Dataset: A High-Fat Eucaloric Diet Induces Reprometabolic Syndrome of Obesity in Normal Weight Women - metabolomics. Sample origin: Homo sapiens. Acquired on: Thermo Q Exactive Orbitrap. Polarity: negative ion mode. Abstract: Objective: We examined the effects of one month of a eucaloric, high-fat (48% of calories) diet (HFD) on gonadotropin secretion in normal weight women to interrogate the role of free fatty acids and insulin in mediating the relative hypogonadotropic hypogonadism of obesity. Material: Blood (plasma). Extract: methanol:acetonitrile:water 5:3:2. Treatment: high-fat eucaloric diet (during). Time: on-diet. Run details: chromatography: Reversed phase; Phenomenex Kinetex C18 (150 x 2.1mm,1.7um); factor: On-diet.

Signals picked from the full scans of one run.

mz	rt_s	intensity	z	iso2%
544.953	93	2.2e4	-	-
180.041	93	2.1e4	-	-
757.958	93	1.8e4	-	-
65.666	93	1.8e4	-	-
155.032	93	1.6e4	-	-
633.036	93	1.6e5	-	-
742.939	93	4.0e4	1	-
340.990	93	2.7e4	-	-
292.003	93	2.1e4	-	-
209.999	93	1.9e4	-	-
876.934	93	2.2e4	-	-
784.985	94	6.7e4	-	-
622.979	94	3.1e4	-	-
332.004	94	2.1e4	-	-
185.017	94	4.2e4	-	-
703.986	94	3.6e4	-	-
634.039	94	3.1e4	-	-
539.021	94	3.1e4	-	-
866.988	94	3.0e4	-	-
620.024	94	4.6e4	-	-
636.994	94	2.7e4	-	-
675.954	94	2.1e4	-	-
731.013	95	4.1e4	-	-
799.000	96	4.0e4	-	-
485.004	96	4.0e5	1	8
524.960	96	3.4e5	-	-
634.994	96	2.9e5	1	-
620.979	96	2.9e5	1	-
606.963	96	2.5e5	1	-
567.007	96	2.2e5	1	-
702.982	96	1.6e5	-	-
636.953	96	1.6e5	-	-
688.966	96	1.5e5	1	-
716.997	96	1.2e5	1	-
718.956	96	1.2e5	1	-
674.951	96	1.1e5	-	-
649.010	96	8.7e4	-	-
293.012	96	8.2e4	-	-
770.970	96	8.1e4	-	-
124.000	96	6.5e4	-	-
756.955	96	5.9e4	-	-
113.992	96	5.5e4	-	-
664.984	96	5.3e4	-	-
109.985	96	4.4e4	-	-
67.986	96	3.2e4	-	-
712.926	96	2.8e4	-	-
726.942	96	2.6e4	-	-
291.025	96	2.5e4	-	-
794.930	96	2.4e4	-	-
79.029	96	1.9e4	-	-
151.061	96	1.9e4	-	-
568.965	96	1.8e5	1	-
127.995	96	1.7e5	-	-
113.980	96	1.1e5	-	-
650.968	96	1.1e5	1	-
227.101	96	5.5e4	-	-
732.972	96	5.5e4	-	-
112.988	96	5.2e4	-	-
307.028	96	5.1e4	-	-
142.011	96	4.3e4	-	-
112.980	96	4.3e4	-	-
562.936	96	3.7e4	-	-
80.024	96	2.7e4	-	-
126.055	96	2.7e4	-	-
182.012	96	2.4e4	-	-
114.038	96	2.4e4	-	-
171.048	96	2.0e4	-	-
508.965	96	1.9e4	-	-
67.029	96	1.7e4	-	-
780.914	97	2.5e4	-	-
816.932	97	2.3e4	-	-
108.005	97	2.2e4	-	-
83.010	97	1.9e4	-	-
115.006	97	1.6e4	-	-
592.947	97	1.4e5	-	-
704.941	97	9.3e4	-	-
582.981	97	8.4e4	-	-
720.914	97	4.4e4	-	-
786.943	97	4.4e4	-	-
800.959	97	3.9e4	-	-
814.975	97	2.7e4	-	-
162.066	97	2.1e4	-	-
758.912	97	2.0e4	-	-
500.978	97	1.3e5	-	-
458.969	97	4.1e4	-	-
488.960	97	3.2e4	-	-
854.930	97	2.5e4	-	-
774.886	97	2.3e4	-	-
652.968	97	2.1e4	-	-
772.928	98	4.5e4	-	-
734.930	98	4.0e4	-	-
646.920	98	3.8e4	-	-
157.011	98	3.7e4	-	-
494.950	98	3.4e4	-	-
480.934	98	3.1e4	-	-
578.910	98	2.8e4	-	-
802.917	98	2.2e4	-	-
442.957	98	4.2e5	1	12
238.994	98	3.6e5	1	9
346.938	98	3.1e5	-	-
472.946	98	2.8e5	1	16
428.941	98	2.5e5	-	-
458.931	98	2.5e5	-	-
486.962	98	2.3e5	1	-
540.934	98	2.2e5	1	13
554.949	98	2.1e5	1	17
510.944	98	2.1e5	-	-
418.975	98	1.8e5	1	14
316.948	98	1.6e5	-	-
622.937	98	1.5e5	1	20
526.918	98	1.5e5	-	-
608.922	98	1.3e5	-	-
414.925	98	1.2e5	-	-
496.928	98	1.1e5	-	-
578.932	98	1.0e5	-	-
584.939	98	8.9e4	-	-
570.923	98	8.7e4	-	-
690.925	98	8.5e4	-	-
278.987	98	8.4e4	-	-
263.980	98	8.2e4	-	-
594.906	98	7.9e4	-	-
660.936	98	7.9e4	-	-
638.911	98	7.7e4	-	-
414.961	98	7.6e4	-	-
428.976	98	7.4e4	-	-
676.910	98	7.0e4	-	-
322.995	98	6.6e4	-	-
652.927	98	6.3e4	-	-
706.898	98	5.2e4	-	-
525.963	98	5.1e4	-	-
666.942	98	4.8e4	-	-
548.921	98	4.7e4	-	-
482.912	98	4.4e4	-	-
512.940	98	4.4e4	-	-
215.128	98	4.2e4	-	-
564.895	98	3.9e4	-	-
526.957	98	3.7e4	-	-
662.895	98	3.7e4	-	-
516.952	98	3.6e4	-	-
564.916	98	3.5e4	-	-
482.949	98	3.4e4	-	-
638.952	98	3.3e4	-	-
460.927	98	3.1e4	-	-
249.964	98	3.0e4	-	-
338.969	98	2.9e4	-	-
637.956	98	2.9e4	-	-
646.896	98	2.8e4	-	-
534.906	98	2.7e4	-	-
412.946	98	2.6e4	-	-
158.994	98	2.6e4	-	-
181.976	98	2.5e4	-	-
630.924	98	2.5e4	-	-
496.965	98	2.4e4	-	-
714.885	98	1.8e4	-	-
404.959	99	3.3e5	1	15
322.956	99	3.0e5	1	15
336.971	99	2.0e5	-	-
444.915	99	1.4e5	-	-
100.998	99	1.3e5	-	-
332.959	99	1.2e5	-	-
346.974	99	1.1e5	-	-
512.902	99	9.1e4	-	-
556.908	99	7.5e4	-	-
502.936	99	6.7e4	-	-
610.880	99	5.0e4	-	-
400.946	99	4.6e4	-	-
466.918	99	3.5e4	-	-
398.931	99	3.2e4	-	-
788.902	99	2.8e4	-	-
528.915	99	2.8e4	-	-
384.936	99	2.5e4	-	-
632.882	99	2.2e4	-	-
390.943	99	3.5e5	1	13
542.892	99	8.1e4	-	-
264.971	99	7.9e4	-	-
624.896	99	5.9e4	-	-
528.876	99	5.6e4	-	-
430.936	99	5.0e4	-	-
580.890	99	4.5e4	-	-
288.954	99	3.6e4	-	-
692.884	99	3.6e4	-	-
654.884	99	3.5e4	-	-
640.869	99	3.5e4	-	-
550.880	99	3.1e4	-	-
586.897	99	3.0e4	-	-
224.978	99	4.2e5	-	-
376.928	99	2.8e5	-	-
488.920	99	8.7e4	-	-
420.933	99	8.5e4	-	-
482.893	99	3.7e4	-	-
434.948	99	3.7e4	-	-
572.882	99	3.6e4	-	-
495.224	99	3.6e4	-	-
226.976	99	3.2e4	-	-
384.915	99	3.2e4	-	-
514.898	99	2.1e4	-	-
264.935	100	3.9e5	1	-
210.962	100	3.5e5	-	-
308.940	100	3.2e5	-	-
294.924	100	2.9e5	-	-
362.912	100	2.0e5	-	-
332.922	100	1.3e5	-	-
406.917	100	1.1e5	-	-
348.933	100	1.0e5	-	-
474.905	100	1.0e5	-	-
213.085	100	1.0e5	-	-
318.943	100	9.7e4	-	-
430.899	100	9.6e4	-	-
240.952	100	9.0e4	-	-
460.889	100	8.6e4	-	-
338.930	100	8.5e4	-	-
402.904	100	6.4e4	-	-
416.920	100	5.8e4	-	-
310.938	100	5.7e4	-	-
280.946	100	5.5e4	-	-
254.968	100	5.3e4	-	-
378.924	100	5.2e4	-	-
498.887	100	5.0e4	-	-
196.983	100	4.9e4	-	-
432.894	100	4.8e4	-	-
558.867	100	4.2e4	-	-
386.930	100	4.1e4	-	-
446.911	100	4.1e4	-	-
596.864	100	4.0e4	-	-
408.915	100	3.4e4	-	-
400.910	100	3.4e4	-	-
468.876	100	3.1e4	-	-
198.945	100	2.8e4	-	-
566.853	100	2.8e4	-	-
462.885	100	2.5e4	-	-
476.901	100	2.4e4	-	-
212.961	100	2.3e4	-	-
250.955	100	1.1e5	-	-
392.902	100	1.1e5	-	-
334.917	100	1.0e5	-	-
220.965	100	8.9e4	-	-
324.914	100	7.4e4	-	-
304.927	100	7.2e4	-	-
364.907	100	5.4e4	-	-
514.860	100	4.8e4	-	-
416.884	100	4.7e4	-	-
484.850	100	4.5e4	-	-
544.851	100	4.3e4	-	-
476.863	100	3.7e4	-	-
552.838	100	3.5e4	-	-
538.822	100	3.5e4	-	-
352.946	100	3.4e4	-	-
500.845	100	3.2e4	-	-
530.835	100	3.2e4	-	-
296.922	100	3.2e4	-	-
568.811	100	3.1e4	-	-
400.889	100	3.1e4	-	-
484.871	100	3.0e4	-	-
454.860	100	2.9e4	-	-
490.879	100	2.8e4	-	-
500.824	100	2.5e4	-	-
486.866	100	2.2e4	-	-
394.899	100	1.9e4	-	-
348.896	101	1.5e5	-	-
378.886	101	1.0e5	-	-
446.873	101	7.0e4	-	-
418.879	101	5.6e4	-	-
432.858	101	5.1e4	-	-
554.796	101	3.9e4	-	-
448.869	101	3.0e4	-	-
462.848	101	2.9e4	-	-
516.819	101	2.9e4	-	-
380.883	101	2.9e4	-	-
372.915	101	2.2e4	-	-
406.860	101	1.5e4	-	-
196.946	101	3.1e5	-	-
280.909	101	2.6e5	-	-
320.901	101	1.3e5	-	-
364.870	101	1.2e5	-	-
296.883	101	1.2e5	-	-
336.875	101	1.2e5	-	-
226.936	101	8.4e4	-	-
310.898	101	8.1e4	-	-
350.891	101	7.6e4	-	-
266.929	101	6.8e4	-	-
404.863	101	6.5e4	-	-
182.967	101	6.3e4	-	-
388.889	101	5.8e4	-	-
402.847	101	5.3e4	-	-
386.873	101	5.1e4	-	-
470.834	101	4.9e4	-	-
486.808	101	4.0e4	-	-
434.853	101	3.6e4	-	-
282.906	101	3.4e4	-	-
394.860	101	3.3e4	-	-
380.844	101	3.3e4	-	-
366.866	101	3.2e4	-	-
416.863	101	3.1e4	-	-
448.832	101	3.0e4	-	-
570.770	101	2.8e4	-	-
472.850	101	2.7e4	-	-
316.927	101	2.6e4	-	-
344.907	101	2.4e4	-	-
488.824	101	2.2e4	-	-
129.975	101	2.2e4	-	-
312.897	101	2.0e4	-	-
322.899	101	1.9e4	-	-
144.953	101	1.5e5	-	-
252.914	101	1.5e5	-	-
236.939	101	1.4e5	-	-
218.963	101	1.3e5	-	-
212.921	101	1.2e5	-	-
334.860	101	8.5e4	-	-
114.979	101	8.3e4	-	-
268.888	101	8.2e4	-	-
90.018	101	6.8e4	-	-
229.059	101	5.8e4	-	-
158.969	101	5.3e4	-	-
420.837	101	5.0e4	-	-
264.914	101	4.2e4	-	-
248.940	101	4.2e4	-	-
332.901	101	4.2e4	-	-
200.889	101	4.0e4	-	-
418.821	101	3.4e4	-	-
352.849	101	3.3e4	-	-
76.002	101	3.1e4	-	-
124.014	101	2.5e4	-	-
298.881	101	2.4e4	-	-
370.899	101	2.3e4	-	-
88.987	101	2.3e4	-	-
314.917	101	2.2e4	-	-
106.013	101	2.2e4	-	-
254.912	101	2.1e4	-	-
114.038	101	2.1e4	-	-
336.858	101	1.9e4	-	-
118.013	101	1.8e4	-	-
338.874	101	1.7e4	-	-
100.963	102	2.8e5	-	-
122.035	102	1.7e5	-	-
168.951	102	1.5e5	-	-
76.987	102	1.4e5	-	-
266.872	102	6.8e4	-	-
183.138	102	5.4e4	-	-
118.929	102	4.4e4	-	-
184.925	102	3.7e4	-	-
350.834	102	2.5e4	-	-
348.875	102	2.4e4	-	-
346.865	102	2.2e4	-	-
143.969	102	1.7e4	-	-
215.044	102	1.6e4	-	-
250.898	102	1.8e5	-	-
318.886	102	1.1e5	-	-
302.912	102	6.8e4	-	-
284.886	102	4.5e4	-	-
262.904	102	4.2e4	-	-
330.891	102	3.4e4	-	-
340.880	102	3.4e4	-	-
306.865	102	3.0e4	-	-
300.860	102	2.4e4	-	-
358.878	102	2.1e4	-	-
374.852	102	2.1e4	-	-
178.941	103	4.4e5	-	-
234.924	103	2.1e5	-	-
256.920	103	1.1e5	-	-
257.066	103	1.1e5	-	-
88.003	103	8.1e4	-	-
192.957	103	8.0e4	-	-
116.958	103	6.9e4	-	-
166.936	103	6.0e4	-	-
216.898	103	5.8e4	-	-
222.903	103	5.8e4	-	-
290.891	103	4.7e4	-	-
246.929	103	4.0e4	-	-
274.917	103	3.7e4	-	-
180.939	103	3.5e4	-	-
325.054	103	3.4e4	-	-
160.948	103	3.2e4	-	-
252.896	103	3.1e4	-	-
73.015	103	3.1e4	-	-
268.912	103	3.0e4	-	-
194.936	103	2.7e4	-	-
131.045	103	2.6e4	-	-
294.875	103	2.4e4	-	-
243.075	103	2.3e4	-	-
179.941	103	2.3e4	-	-
288.875	103	2.0e4	-	-
341.028	103	1.8e4	-	-
114.055	103	1.8e4	-	-
200.923	103	1.3e5	-	-
229.144	103	1.1e5	-	-
101.034	103	1.0e5	-	-
206.929	103	8.2e4	-	-
150.946	103	7.9e4	-	-
117.029	103	3.9e4	-	-
270.935	103	3.4e4	-	-
130.086	103	3.1e4	-	-
94.003	103	2.6e4	-	-
99.027	103	2.3e4	-	-
206.944	103	2.0e4	-	-
109.003	103	1.9e4	-	-
104.034	103	1.7e4	-	-
87.027	103	1.7e4	-	-
173.056	103	1.4e4	-	-
159.102	104	2.4e5	-	-
188.071	104	1.9e5	-	-
